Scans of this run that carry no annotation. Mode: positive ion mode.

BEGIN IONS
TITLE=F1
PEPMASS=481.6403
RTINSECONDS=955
239.1624 12
265.2321 4
272.3022 5
283.1118 23
325.1363 10
326.1574 4
355.2041 100
356.2360 15
453.2377 8
463.2591 5
464.9745 6
465.2918 11
END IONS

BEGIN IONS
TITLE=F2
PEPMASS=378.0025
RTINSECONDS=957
143.0562 7
151.1339 16
155.1517 15
157.1031 36
158.0772 13
159.1541 29
171.0968 46
185.1433 17
195.0515 18
197.1096 21
199.1604 14
209.1136 10
211.1044 10
225.1311 10
237.1326 7
250.2597 7
251.1820 41
252.1459 16
253.1308 43
279.0968 14
281.2456 10
283.2495 9
293.1937 100
294.2351 17
295.1889 19
307.2115 9
323.1935 11
333.0618 13
END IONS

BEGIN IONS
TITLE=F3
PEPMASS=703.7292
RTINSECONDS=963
284.9795 11
348.9592 5
367.2093 6
389.1193 71
390.0681 5
390.2723 5
407.1155 5
409.3979 6
419.1092 58
420.1563 13
448.2094 5
461.2657 5
485.1780 8
502.2550 5
503.3686 5
547.2246 6
561.5400 5
569.3240 100
570.2943 49
619.4623 5
648.7094 9
674.5221 5
682.6741 5
685.3264 33
686.5970 15
696.3660 10
701.3301 14
701.5961 14
END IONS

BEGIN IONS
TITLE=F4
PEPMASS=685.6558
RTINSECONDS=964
196.0991 13
434.3657 5
617.4548 8
639.6699 5
640.3109 100
641.2871 34
642.3071 8
665.3824 4
681.4647 5
682.3904 7
683.3353 22
683.5077 6
END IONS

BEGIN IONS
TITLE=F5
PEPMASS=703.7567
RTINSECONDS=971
337.1249 9
389.2134 40
397.0218 10
406.2410 9
419.1211 20
441.1679 11
453.2944 10
502.3205 18
503.4098 12
551.2406 8
562.7738 9
569.3561 30
577.4610 9
579.4506 8
606.4281 12
610.3970 10
621.2720 11
645.3664 100
647.3387 17
657.4299 9
659.3525 9
660.3450 8
675.3611 9
681.7625 15
681.9980 10
685.3654 31
686.0847 10
701.5206 35
END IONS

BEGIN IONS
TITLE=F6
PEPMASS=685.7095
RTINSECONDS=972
196.1707 10
214.0742 6
427.1750 5
526.4714 5
527.2412 4
578.5280 4
639.3816 4
639.8412 9
640.2629 100
641.3409 34
642.2481 7
662.9597 4
682.6964 6
683.3702 17
683.6925 4
END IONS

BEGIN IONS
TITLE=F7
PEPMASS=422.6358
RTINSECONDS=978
134.1614 50
135.1571 7
148.1125 17
162.1713 5
194.1736 4
195.0821 20
196.0858 6
238.1405 5
260.1854 5
274.2270 7
288.2360 4
296.2117 14
322.2583 11
324.1797 4
336.2463 100
337.2482 54
338.2609 8
350.2326 5
351.2739 4
377.0174 6
377.2739 8
378.3813 4
END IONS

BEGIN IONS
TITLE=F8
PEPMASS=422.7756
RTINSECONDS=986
134.1255 63
135.0835 6
148.1151 15
162.1814 6
195.0612 8
238.0978 5
296.2350 20
322.2306 10
336.2762 100
337.2573 51
338.3162 7
350.2787 8
351.2300 8
END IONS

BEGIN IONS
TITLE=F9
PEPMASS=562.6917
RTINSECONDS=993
238.2674 13
240.2544 6
264.2691 12
296.3246 17
297.3368 4
312.2825 99
313.2916 20
320.2882 7
336.2773 100
337.3094 24
END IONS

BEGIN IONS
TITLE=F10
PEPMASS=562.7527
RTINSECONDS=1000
238.2373 10
240.2486 4
262.3158 6
264.3031 9
296.2534 18
297.2761 5
312.3134 99
313.2778 19
320.2422 12
336.2659 100
337.2856 25
338.3173 9
END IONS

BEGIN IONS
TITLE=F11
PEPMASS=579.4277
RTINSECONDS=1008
165.1951 5
277.1459 5
287.1064 5
325.9692 7
327.2282 12
365.2040 5
419.0775 4
452.3772 5
463.3865 8
464.4551 5
503.2528 4
504.3917 8
515.4368 6
519.3901 14
520.4576 6
529.4380 6
533.3285 8
535.5482 5
547.2722 6
550.3950 5
559.3169 9
560.2848 8
562.1754 6
562.5424 5
563.2623 7
575.3582 34
576.3923 16
577.3754 100
END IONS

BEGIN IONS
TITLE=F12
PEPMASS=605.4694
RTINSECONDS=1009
227.0946 9
255.2367 17
265.2539 11
266.2189 9
283.2207 7
347.2012 9
351.1126 48
352.0883 15
433.2494 31
434.3167 6
437.2400 13
438.1664 7
477.2128 7
493.3883 9
549.4520 7
558.3165 17
559.0965 9
559.3812 14
560.4099 16
563.2197 10
573.2906 11
585.8445 8
587.0303 7
587.3012 17
588.4864 19
600.4741 13
601.1775 10
603.3519 100
END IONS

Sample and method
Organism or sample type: Fungi
Mass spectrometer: amaZon X
Preparation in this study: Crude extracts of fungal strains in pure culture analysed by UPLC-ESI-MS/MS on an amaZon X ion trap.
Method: UPLC-ESI-MS/MS, amaZon X
Material: crude extract of pure fungal culture
Setting: root endosphere isolate
Title: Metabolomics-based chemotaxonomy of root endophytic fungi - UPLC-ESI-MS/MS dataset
